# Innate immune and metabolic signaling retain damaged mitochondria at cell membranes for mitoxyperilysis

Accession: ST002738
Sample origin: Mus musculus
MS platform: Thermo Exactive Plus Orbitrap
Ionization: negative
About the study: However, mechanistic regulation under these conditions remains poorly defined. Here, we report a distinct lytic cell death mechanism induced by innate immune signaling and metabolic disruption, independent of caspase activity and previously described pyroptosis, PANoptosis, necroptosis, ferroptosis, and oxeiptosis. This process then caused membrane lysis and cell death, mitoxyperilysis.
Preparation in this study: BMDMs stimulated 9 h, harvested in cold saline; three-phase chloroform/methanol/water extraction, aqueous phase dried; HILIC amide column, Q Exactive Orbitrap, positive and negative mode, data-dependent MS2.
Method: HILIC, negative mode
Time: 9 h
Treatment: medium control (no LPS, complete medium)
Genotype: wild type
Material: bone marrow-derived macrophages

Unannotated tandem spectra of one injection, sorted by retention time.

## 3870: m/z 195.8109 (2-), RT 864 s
160.842 1.00,
195.811 0.48,
72.943 0.05,
70.946 0.04,
158.847 0.02,
124.008 0.02,
91.633 0.02,
152.002 0.01,
152.072 0.01

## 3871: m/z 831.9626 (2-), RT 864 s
290.088 1.00,
154.051 0.26,
142.051 0.23,
291.092 0.16,
126.056 0.12,
646.616 0.11,
168.067 0.08,
1627.943 0.08,
1628.953 0.08,
647.621 0.07,
138.056 0.07,
170.046 0.06,
150.056 0.06,
143.035 0.06,
161.046 0.05,
119.035 0.05,
179.056 0.04,
1626.948 0.04

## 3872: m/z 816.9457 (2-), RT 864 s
290.088 1.00,
154.051 0.30,
142.051 0.13,
113.024 0.11,
126.056 0.11,
291.092 0.10,
1598.907 0.10,
618.584 0.10,
168.067 0.07,
170.046 0.04,
138.056 0.04,
619.589 0.03,
184.062 0.03,
161.046 0.03,
179.056 0.03,
1472.117 0.03,
119.035 0.03,
202.072 0.02

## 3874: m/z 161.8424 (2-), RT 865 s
161.842 1.00,
162.839 0.14

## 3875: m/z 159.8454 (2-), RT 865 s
159.845 1.00,
160.842 0.11

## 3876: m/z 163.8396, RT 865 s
163.840 1.00,
147.045 0.29,
72.009 0.09,
91.055 0.02,
103.055 0.01

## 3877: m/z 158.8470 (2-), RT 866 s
158.847 1.00,
159.845 0.03

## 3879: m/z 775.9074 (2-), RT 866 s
290.088 1.00,
154.051 0.25,
142.051 0.17,
536.505 0.13,
113.025 0.12,
126.056 0.11,
1516.840 0.08,
168.067 0.07,
138.056 0.07,
170.046 0.06,
112.041 0.05,
143.035 0.05,
179.056 0.05,
119.035 0.05,
860.617 0.04,
1517.843 0.04,
291.092 0.04,
698.562 0.04

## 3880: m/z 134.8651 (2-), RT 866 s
134.865 1.00

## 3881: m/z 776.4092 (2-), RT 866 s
290.088 1.00,
154.051 0.28,
142.051 0.18,
113.025 0.14,
536.505 0.12,
126.056 0.11,
291.092 0.08,
138.056 0.08,
112.041 0.07,
143.035 0.06,
170.046 0.05,
168.067 0.05,
1516.840 0.05,
119.035 0.05,
179.056 0.05,
537.508 0.05,
1517.843 0.04,
140.072 0.04

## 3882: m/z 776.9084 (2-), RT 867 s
290.088 1.00,
154.051 0.28,
142.051 0.17,
291.092 0.16,
113.025 0.15,
126.056 0.12,
536.505 0.12,
1517.842 0.09,
170.046 0.07,
168.067 0.07,
138.056 0.06,
143.035 0.06,
112.041 0.06,
537.508 0.05,
179.056 0.05,
1518.838 0.05,
119.035 0.05,
1516.838 0.04

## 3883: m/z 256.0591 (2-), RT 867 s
219.983 1.00,
101.025 0.58,
219.846 0.54,
59.013 0.54,
119.035 0.46,
118.908 0.43,
100.041 0.31,
237.994 0.28,
119.916 0.25,
130.088 0.22,
134.894 0.13,
208.955 0.12,
92.920 0.10,
71.013 0.08,
142.051 0.08,
89.024 0.08,
276.082 0.07,
199.110 0.07

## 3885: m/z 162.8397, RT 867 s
162.839 1.00

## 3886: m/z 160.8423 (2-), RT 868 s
160.842 1.00

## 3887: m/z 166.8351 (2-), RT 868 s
166.835 1.00,
166.984 0.01

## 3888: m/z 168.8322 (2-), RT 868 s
168.833 1.00

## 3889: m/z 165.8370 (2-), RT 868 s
165.837 1.00,
79.957 0.03,
106.981 0.02,
124.007 0.01,
80.965 0.01,
102.056 0.01

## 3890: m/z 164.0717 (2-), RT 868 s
147.045 1.00,
164.072 0.60,
72.009 0.38

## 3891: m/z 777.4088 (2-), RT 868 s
290.088 1.00,
154.051 0.30,
142.051 0.21,
291.092 0.20,
113.025 0.15,
126.056 0.12,
536.505 0.11,
138.056 0.08,
168.067 0.08,
1518.844 0.08,
119.035 0.07,
143.035 0.06,
537.508 0.06,
170.046 0.06,
179.056 0.05,
112.041 0.05,
161.046 0.05,
1517.846 0.05

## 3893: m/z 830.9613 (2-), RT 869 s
290.088 1.00,
154.051 0.27,
142.051 0.19,
646.617 0.13,
1626.941 0.11,
126.056 0.10,
170.046 0.07,
291.092 0.07,
138.056 0.07,
168.067 0.07,
179.056 0.04,
143.035 0.04,
161.045 0.04,
150.056 0.02,
970.729 0.02,
1627.943 0.02,
365.342 0.02,
180.067 0.02

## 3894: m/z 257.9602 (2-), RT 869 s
177.994 1.00,
127.874 0.32,
124.895 0.26,
221.984 0.21,
175.978 0.20,
118.908 0.13,
119.916 0.10,
130.087 0.06,
221.843 0.03,
257.960 0.03,
219.983 0.02,
136.895 0.02,
92.905 0.02,
120.911 0.01

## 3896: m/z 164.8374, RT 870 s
164.836 1.00

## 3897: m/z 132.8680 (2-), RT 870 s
132.868 1.00

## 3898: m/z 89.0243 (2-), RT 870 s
89.024 1.00,
71.013 0.02,
87.009 0.02

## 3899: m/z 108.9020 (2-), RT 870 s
108.902 1.00,
91.632 0.05,
68.958 0.01

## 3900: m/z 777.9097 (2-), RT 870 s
290.088 1.00,
154.051 0.35,
291.092 0.30,
142.051 0.22,
113.025 0.19,
126.056 0.13,
537.508 0.10,
1517.838 0.09,
1519.848 0.09,
536.506 0.09,
168.067 0.08,
292.093 0.08,
112.040 0.07,
138.056 0.07,
179.056 0.06,
1518.848 0.06,
150.056 0.06,
161.046 0.06

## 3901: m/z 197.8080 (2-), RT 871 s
162.839 1.00,
197.808 0.64,
160.842 0.39,
72.943 0.03

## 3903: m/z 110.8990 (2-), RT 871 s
110.899 1.00,
91.632 0.04,
91.635 0.01,
115.846 0.01

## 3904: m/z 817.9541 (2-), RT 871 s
290.088 1.00,
154.051 0.27,
142.051 0.16,
126.056 0.11,
1600.927 0.11,
620.602 0.10,
113.025 0.09,
291.092 0.07,
168.067 0.07,
138.056 0.06,
143.035 0.06,
170.046 0.06,
150.056 0.05,
161.046 0.05,
179.056 0.04,
782.658 0.04,
180.067 0.03,
944.711 0.02

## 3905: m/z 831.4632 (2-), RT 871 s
290.088 1.00,
154.051 0.26,
142.051 0.21,
1627.956 0.10,
126.056 0.10,
291.092 0.09,
646.618 0.07,
168.067 0.07,
1626.935 0.06,
170.046 0.05,
138.056 0.05,
647.621 0.05,
150.056 0.03,
143.035 0.03,
161.046 0.03,
970.728 0.02,
119.035 0.02,
1389.239 0.02

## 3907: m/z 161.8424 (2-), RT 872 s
161.842 1.00,
162.839 0.16

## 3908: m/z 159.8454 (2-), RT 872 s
159.845 1.00,
160.842 0.17

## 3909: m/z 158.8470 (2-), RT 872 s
158.847 1.00,
159.845 0.02

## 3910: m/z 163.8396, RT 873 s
163.840 1.00,
147.045 0.04,
72.009 0.02

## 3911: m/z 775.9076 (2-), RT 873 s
290.088 1.00,
154.051 0.26,
142.051 0.16,
536.505 0.16,
113.024 0.14,
126.056 0.12,
1516.839 0.09,
138.056 0.08,
291.092 0.06,
168.067 0.06,
112.041 0.05,
179.056 0.05,
119.035 0.05,
143.035 0.05,
860.615 0.05,
170.046 0.04,
1517.846 0.04,
161.045 0.04

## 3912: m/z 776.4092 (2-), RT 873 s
290.088 1.00,
154.051 0.32,
142.051 0.16,
291.092 0.15,
113.025 0.13,
536.505 0.10,
126.056 0.10,
1516.844 0.09,
168.067 0.08,
1517.845 0.06,
138.056 0.06,
112.040 0.06,
119.035 0.05,
170.046 0.05,
179.056 0.05,
537.509 0.04,
150.056 0.04,
860.615 0.04

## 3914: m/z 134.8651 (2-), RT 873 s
134.866 1.00

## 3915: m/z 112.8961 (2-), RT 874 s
112.896 1.00,
68.995 0.05,
69.034 0.01

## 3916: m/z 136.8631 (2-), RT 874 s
136.863 1.00,
93.035 0.02

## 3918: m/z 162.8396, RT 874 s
162.839 1.00

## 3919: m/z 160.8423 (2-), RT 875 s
160.842 1.00

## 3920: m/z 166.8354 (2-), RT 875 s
166.835 1.00

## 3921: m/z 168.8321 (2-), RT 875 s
168.833 1.00

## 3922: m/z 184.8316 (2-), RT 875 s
140.897 1.00,
110.899 0.80,
108.902 0.41,
125.873 0.23,
59.013 0.04

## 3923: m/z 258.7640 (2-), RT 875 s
108.902 1.00,
110.899 0.88

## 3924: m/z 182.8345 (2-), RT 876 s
108.902 1.00,
138.902 0.06,
97.004 0.02

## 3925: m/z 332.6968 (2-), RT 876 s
108.902 1.00,
110.899 0.61

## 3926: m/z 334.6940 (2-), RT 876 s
110.899 1.00,
108.902 0.62,
112.896 0.15

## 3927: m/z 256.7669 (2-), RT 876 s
108.902 1.00

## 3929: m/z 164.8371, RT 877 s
164.836 1.00

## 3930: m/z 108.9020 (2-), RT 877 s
108.902 1.00,
53.078 0.01,
118.760 0.01,
99.348 0.01,
69.227 0.01,
82.403 0.01,
117.363 0.01,
106.943 0.01,
80.010 0.01,
112.159 0.01,
78.416 0.01,
80.594 0.01

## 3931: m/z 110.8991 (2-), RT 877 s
110.899 1.00,
92.233 0.01,
66.221 0.01,
96.140 0.01,
54.899 0.01,
93.958 0.01,
88.800 0.01,
51.030 0.01,
96.814 0.01,
56.498 0.01

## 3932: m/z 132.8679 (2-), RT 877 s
132.868 1.00

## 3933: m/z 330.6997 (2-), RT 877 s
108.902 1.00

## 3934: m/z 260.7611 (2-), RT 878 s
110.899 1.00,
108.902 0.38,
112.896 0.24

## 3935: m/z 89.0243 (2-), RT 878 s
89.024 1.00,
71.013 0.03,
87.009 0.02

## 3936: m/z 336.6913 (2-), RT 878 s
110.899 1.00,
112.896 0.39,
108.902 0.31,
114.894 0.02

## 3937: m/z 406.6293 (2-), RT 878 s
108.902 1.00,
110.899 0.44

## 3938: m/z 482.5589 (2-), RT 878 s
108.902 1.00,
110.899 0.84,
112.896 0.07,
184.832 0.03,
258.765 0.02,
182.835 0.01

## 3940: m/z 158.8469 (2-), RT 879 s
158.847 1.00,
159.845 0.01

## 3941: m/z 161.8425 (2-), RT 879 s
161.843 1.00,
162.839 0.21

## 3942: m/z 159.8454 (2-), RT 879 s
159.845 1.00,
160.842 0.34

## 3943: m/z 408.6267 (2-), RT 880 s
110.899 1.00,
108.902 0.93,
112.896 0.11,
184.832 0.02

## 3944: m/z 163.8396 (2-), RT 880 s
163.840 1.00,
147.045 0.02,
72.009 0.01

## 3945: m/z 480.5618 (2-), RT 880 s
108.902 1.00,
110.899 0.34,
182.835 0.02,
258.764 0.01,
184.832 0.01

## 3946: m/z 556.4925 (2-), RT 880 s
108.902 1.00,
110.899 0.69,
112.896 0.05,
258.764 0.05,
184.832 0.03,
256.767 0.02,
260.762 0.02,
182.835 0.02

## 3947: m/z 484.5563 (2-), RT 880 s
110.899 1.00,
108.902 0.67,
112.896 0.21,
184.832 0.02,
186.829 0.02,
260.762 0.01

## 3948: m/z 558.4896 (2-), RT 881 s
110.899 1.00,
108.902 0.82,
112.896 0.18,
258.764 0.06,
260.762 0.05,
184.832 0.04,
186.829 0.02,
182.835 0.01,
256.767 0.01,
262.759 0.01

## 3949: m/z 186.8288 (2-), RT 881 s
110.899 1.00,
142.894 0.87,
112.896 0.46,
127.874 0.22,
127.870 0.15,
108.902 0.08,
125.097 0.06,
59.013 0.06

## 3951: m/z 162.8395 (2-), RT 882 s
162.839 1.00

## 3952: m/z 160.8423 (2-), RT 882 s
160.842 1.00

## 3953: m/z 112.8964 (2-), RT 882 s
112.896 1.00,
68.995 0.01,
120.177 0.01,
69.034 0.01,
50.319 0.01,
76.143 0.01,
74.270 0.01,
53.734 0.01

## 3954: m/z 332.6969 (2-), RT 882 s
108.902 1.00,
110.899 0.58

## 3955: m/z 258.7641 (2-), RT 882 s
108.902 1.00,
110.899 0.87
